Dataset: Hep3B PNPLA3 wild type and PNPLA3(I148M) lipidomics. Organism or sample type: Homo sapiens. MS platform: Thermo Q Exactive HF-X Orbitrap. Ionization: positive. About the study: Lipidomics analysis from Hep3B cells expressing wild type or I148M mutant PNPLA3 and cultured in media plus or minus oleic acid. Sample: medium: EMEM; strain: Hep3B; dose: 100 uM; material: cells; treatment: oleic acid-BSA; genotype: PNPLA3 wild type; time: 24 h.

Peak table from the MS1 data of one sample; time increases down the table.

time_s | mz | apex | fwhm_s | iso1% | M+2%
114 | 502.2925 | 1.4e6 | 6 | 27 | 6
114 | 425.2142 | 1.1e6 | 13 | 24 | -
114 | 403.2323 | 7.8e5 | 13 | 25 | -
115 | 520.3395 | 9.7e5 | 17 | 29 | 7
121 | 282.2789 | 6.8e6 | 11 | 20 | 2
121 | 300.2895 | 6.6e6 | 10 | 20 | 2
125 | 482.3240 | 1.7e6 | 9 | 25 | 4
126 | 316.2844 | 1.0e6 | 12 | 20 | -
128 | 326.3779 | 8.4e5 | 14 | 26 | -
130 | 702.5357 | 1.2e6 | 61 | - | -
130 | 790.5881 | 6.0e5 | 62 | 49 | -
130 | 330.3364 | 8.9e5 | 11 | 24 | -
130 | 293.2473 | 6.1e5 | 17 | 18 | -
133 | 339.2892 | 1.0e6 | 7 | 24 | -
133 | 746.5617 | 8.9e5 | 101 | 43 | 11
134 | 703.5391 | 5.0e5 | 76 | - | -
135 | 302.3051 | 1.1e6 | 15 | 19 | -
138 | 659.5129 | 7.1e5 | 65 | - | -
141 | 571.4606 | 7.9e5 | 104 | - | -
141 | 316.2633 | 6.4e5 | 11 | 27 | -
145 | 570.4572 | 2.3e6 | 104 | - | -
145 | 527.4345 | 7.3e5 | 72 | - | -
147 | 688.5199 | 1.2e6 | 21 | 37 | 11
148 | 483.4082 | 5.8e5 | 52 | - | -
148 | 333.2995 | 5.3e5 | 20 | 23 | -
149 | 644.4938 | 1.7e6 | 15 | 38 | 11
149 | 350.3261 | 1.0e6 | 22 | 22 | -
150 | 400.3417 | 3.2e6 | 8 | 27 | -
150 | 438.3786 | 1.1e6 | 40 | 27 | -
150 | 311.2553 | 9.9e5 | 20 | 15 | -
150 | 394.3523 | 7.8e5 | 32 | - | -
151 | 600.4677 | 2.5e6 | 16 | 32 | 7
152 | 482.4047 | 1.8e6 | 66 | - | -
153 | 556.4414 | 3.0e6 | 16 | 32 | 6
155 | 518.3214 | 3.2e6 | 10 | 28 | -
156 | 512.4153 | 3.3e6 | 15 | 32 | 5
156 | 339.2889 | 6.2e5 | 8 | 29 | -
156 | 286.3101 | 5.8e5 | 11 | - | -
157 | 454.2923 | 3.9e6 | 6 | 25 | 6
158 | 468.3891 | 3.2e6 | 15 | 29 | 4
158 | 629.5026 | 5.5e5 | 61 | - | -
159 | 424.3627 | 2.3e6 | 14 | 25 | 66
159 | 584.4728 | 1.5e6 | 89 | 34 | 9
159 | 416.3729 | 1.1e6 | 17 | 29 | -
159 | 760.5781 | 6.1e5 | 67 | 45 | -
159 | 246.2426 | 5.6e5 | 237 | 19 | -
159 | 407.3361 | 5.6e5 | 14 | - | -
159 | 541.4501 | 5.3e5 | 73 | 20 | -
160 | 672.5250 | 1.1e6 | 65 | - | -
162 | 551.3806 | 7.4e6 | 8 | 27 | 5
162 | 464.3577 | 6.3e6 | 14 | 29 | 5
162 | 380.3366 | 1.9e6 | 13 | 28 | -
162 | 540.4467 | 1.6e6 | 98 | - | -
162 | 469.3130 | 1.3e6 | 15 | 26 | -
162 | 363.3100 | 1.2e6 | 13 | 19 | -
162 | 716.5512 | 9.2e5 | 54 | - | -
162 | 532.9766 | 7.2e5 | 5 | - | -
162 | 492.3889 | 6.0e5 | 10 | 26 | -
162 | 567.3549 | 5.9e5 | 7 | 29 | -
162 | 550.3745 | 5.3e5 | 7 | - | -
163 | 525.8591 | 7.1e5 | 8 | - | -
163 | 408.3680 | 6.0e5 | 16 | 22 | -
163 | 681.3425 | 5.2e5 | 21 | - | -
164 | 628.4990 | 1.3e6 | 86 | - | -
165 | 544.3368 | 2.0e6 | 8 | 32 | -
166 | 486.3456 | 1.0e6 | 6 | - | -
166 | 336.3104 | 8.7e5 | 13 | 24 | -
166 | 509.3339 | 7.4e5 | 6 | 21 | -
166 | 319.2839 | 6.2e5 | 13 | 16 | -
168 | 360.3619 | 9.2e5 | 14 | 33 | -
169 | 297.2402 | 6.0e5 | 15 | 20 | -
170 | 529.3602 | 1.2e6 | 13 | 43 | 15
173 | 420.3318 | 6.7e5 | 15 | 27 | -
174 | 637.3050 | 1.5e6 | 10 | 34 | 8
174 | 682.3660 | 5.7e5 | 12 | 43 | -
175 | 654.3317 | 1.6e6 | 10 | 36 | 9
177 | 376.2632 | 2.2e6 | 11 | 29 | 5
182 | 480.3447 | 1.7e6 | 11 | 28 | -
190 | 482.3607 | 1.5e6 | 12 | 26 | 5
191 | 344.3158 | 5.7e5 | 9 | 20 | -
192 | 510.3555 | 5.0e6 | 11 | 27 | 5
192 | 470.2148 | 7.4e5 | 9 | 25 | 42
193 | 408.2929 | 3.1e6 | 10 | 28 | 4
197 | 358.3678 | 1.1e6 | 12 | 23 | -
199 | 536.3710 | 5.2e5 | 13 | 38 | -
207 | 554.1759 | 8.0e5 | 7 | 49 | 34
207 | 371.1012 | 5.0e5 | 7 | 29 | 14
216 | 369.3837 | 7.8e6 | 10 | 24 | 3
221 | 716.5515 | 1.3e6 | 20 | 37 | 9
224 | 672.5253 | 1.7e6 | 21 | 37 | 9
228 | 628.4992 | 2.3e6 | 22 | 36 | 8
229 | 650.4387 | 1.6e6 | 31 | 32 | -
229 | 428.3729 | 8.7e5 | 9 | 26 | -
229 | 353.2660 | 5.5e5 | 7 | 21 | -
230 | 374.3628 | 5.5e5 | 11 | 25 | -
232 | 584.4730 | 3.2e6 | 18 | 31 | 7
235 | 540.4468 | 3.6e6 | 17 | 36 | 6
236 | 520.8787 | 7.0e5 | 11 | - | -
237 | 527.8970 | 6.9e5 | 11 | - | -
239 | 496.4205 | 3.8e6 | 15 | 29 | 6
